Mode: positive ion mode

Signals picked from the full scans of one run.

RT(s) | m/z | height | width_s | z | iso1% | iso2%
605 | 310.113 | 7.9e4 | 16 | - | - | -
605 | 171.138 | 7.1e4 | 33 | - | - | -
605 | 328.125 | 7.0e4 | 13 | - | - | -
605 | 399.250 | 6.4e4 | 69 | - | - | -
605 | 421.335 | 5.6e4 | 60 | - | - | -
605 | 264.107 | 5.5e4 | 10 | - | - | -
605 | 489.114 | 5.4e4 | 7 | - | - | -
605 | 213.123 | 5.3e4 | 9 | - | - | -
605 | 188.052 | 5.0e4 | 10 | - | - | -
605 | 273.119 | 4.7e4 | 9 | - | - | -
605 | 193.134 | 4.0e4 | 9 | - | - | -
607 | 184.005 | 1.9e5 | 6 | - | - | -
607 | 271.103 | 1.2e5 | 18 | - | - | -
607 | 396.094 | 1.2e5 | 24 | - | - | -
607 | 339.103 | 1.0e5 | 25 | - | - | -
607 | 148.055 | 1.0e5 | 30 | - | - | -
607 | 350.088 | 1.0e5 | 22 | - | - | -
607 | 613.095 | 7.1e4 | 13 | - | - | -
607 | 72.044 | 6.5e4 | 15 | - | - | -
607 | 391.098 | 5.4e4 | 16 | - | - | -
607 | 120.102 | 4.9e4 | 34 | - | - | -
607 | 635.078 | 4.6e4 | 9 | - | - | -
607 | 463.089 | 4.3e4 | 15 | - | - | -
607 | 167.034 | 4.1e4 | 117 | - | - | -
608 | 450.018 | 3.0e5 | 15 | 1 | 17 | 44
608 | 86.096 | 1.2e5 | 13 | - | - | -
608 | 274.107 | 6.0e4 | 9 | - | - | -
608 | 361.085 | 5.8e4 | 19 | - | - | -
608 | 221.003 | 5.1e4 | 15 | - | - | -
608 | 167.068 | 4.5e4 | 18 | - | - | -
608 | 491.032 | 4.1e4 | 13 | - | - | -
608 | 472.000 | 4.0e4 | 9 | - | - | -
610 | 102.128 | 1.5e5 | 100 | - | - | -
610 | 136.112 | 9.6e4 | 131 | - | - | -
610 | 132.121 | 8.7e4 | 55 | - | - | -
610 | 239.148 | 8.1e4 | 72 | - | - | -
610 | 158.081 | 6.5e4 | 99 | - | - | -
610 | 912.163 | 5.4e4 | 12 | - | - | -
610 | 506.014 | 5.0e4 | 13 | - | - | -
610 | 208.086 | 4.4e4 | 12 | - | - | -
611 | 247.092 | 9.5e4 | 30 | - | - | -
611 | 164.128 | 6.0e4 | 18 | - | - | -
611 | 356.129 | 5.8e4 | 15 | - | - | -
611 | 193.143 | 5.4e4 | 483 | - | - | -
611 | 170.118 | 4.9e4 | 133 | - | - | -
611 | 168.069 | 4.6e4 | 27 | - | - | -
611 | 452.321 | 4.4e4 | 33 | - | - | -
613 | 460.110 | 1.0e5 | 42 | - | - | -
613 | 792.151 | 9.5e4 | 12 | - | - | -
613 | 259.092 | 6.4e4 | 16 | - | - | -
613 | 755.139 | 6.2e4 | 16 | - | - | -
613 | 71.073 | 5.0e4 | 18 | - | - | -
613 | 152.047 | 4.8e4 | 154 | - | - | -
613 | 320.108 | 4.6e4 | 16 | - | - | -
613 | 237.169 | 4.5e4 | 253 | - | - | -
613 | 124.039 | 4.2e4 | 22 | - | - | -
613 | 166.015 | 4.2e4 | 12 | - | - | -
614 | 338.119 | 2.5e5 | 18 | - | - | -
614 | 756.139 | 8.7e4 | 10 | 1 | 58 | -
614 | 316.055 | 6.4e4 | 13 | - | - | -
614 | 813.134 | 5.4e4 | 9 | - | - | -
614 | 647.040 | 5.1e4 | 15 | - | - | -
614 | 302.086 | 4.7e4 | 12 | - | - | -
616 | 406.006 | 9.1e4 | 19 | - | - | -
616 | 168.066 | 8.7e4 | 15 | - | - | -
616 | 654.047 | 8.6e4 | 12 | - | - | -
616 | 615.153 | 6.5e4 | 13 | - | - | -
616 | 791.153 | 6.4e4 | 18 | - | - | -
616 | 145.063 | 5.7e4 | 13 | - | - | -
616 | 146.081 | 5.0e4 | 21 | - | - | -
617 | 138.055 | 4.1e5 | 18 | 1 | 12 | -
617 | 626.112 | 2.7e5 | 15 | 1 | 61 | 14
617 | 625.114 | 2.0e5 | 15 | - | - | -
617 | 323.108 | 2.0e5 | 16 | - | - | -
617 | 405.009 | 1.5e5 | 12 | - | - | -
617 | 422.035 | 1.4e5 | 18 | - | - | -
617 | 287.087 | 1.2e5 | 13 | - | - | -
617 | 423.032 | 1.2e5 | 15 | - | - | -
617 | 231.061 | 7.7e4 | 16 | - | - | -
617 | 260.053 | 7.6e4 | 15 | - | - | -
617 | 236.124 | 7.5e4 | 18 | - | - | -
617 | 393.290 | 6.9e4 | 507 | - | - | -
617 | 793.150 | 6.1e4 | 13 | - | - | -
617 | 400.243 | 4.0e4 | 26 | - | - | -
619 | 631.067 | 3.8e5 | 19 | 1 | 54 | -
619 | 630.070 | 3.4e5 | 18 | - | - | -
619 | 187.073 | 2.5e5 | 12 | - | - | -
619 | 139.052 | 2.3e5 | 15 | - | - | -
619 | 653.050 | 1.1e5 | 21 | - | - | -
619 | 249.119 | 9.4e4 | 15 | - | - | -
619 | 617.148 | 9.3e4 | 12 | - | - | -
619 | 266.106 | 7.4e4 | 49 | - | - | -
619 | 161.165 | 5.7e4 | 116 | - | - | -
619 | 126.055 | 5.5e4 | 60 | - | - | -
619 | 341.028 | 5.2e4 | 29 | - | - | -
619 | 324.059 | 4.9e4 | 9 | - | - | -
619 | 325.056 | 4.3e4 | 15 | - | - | -
619 | 129.077 | 4.3e4 | 69 | - | - | -
619 | 156.029 | 4.3e4 | 24 | - | - | -
619 | 125.090 | 4.1e4 | 42 | - | - | -
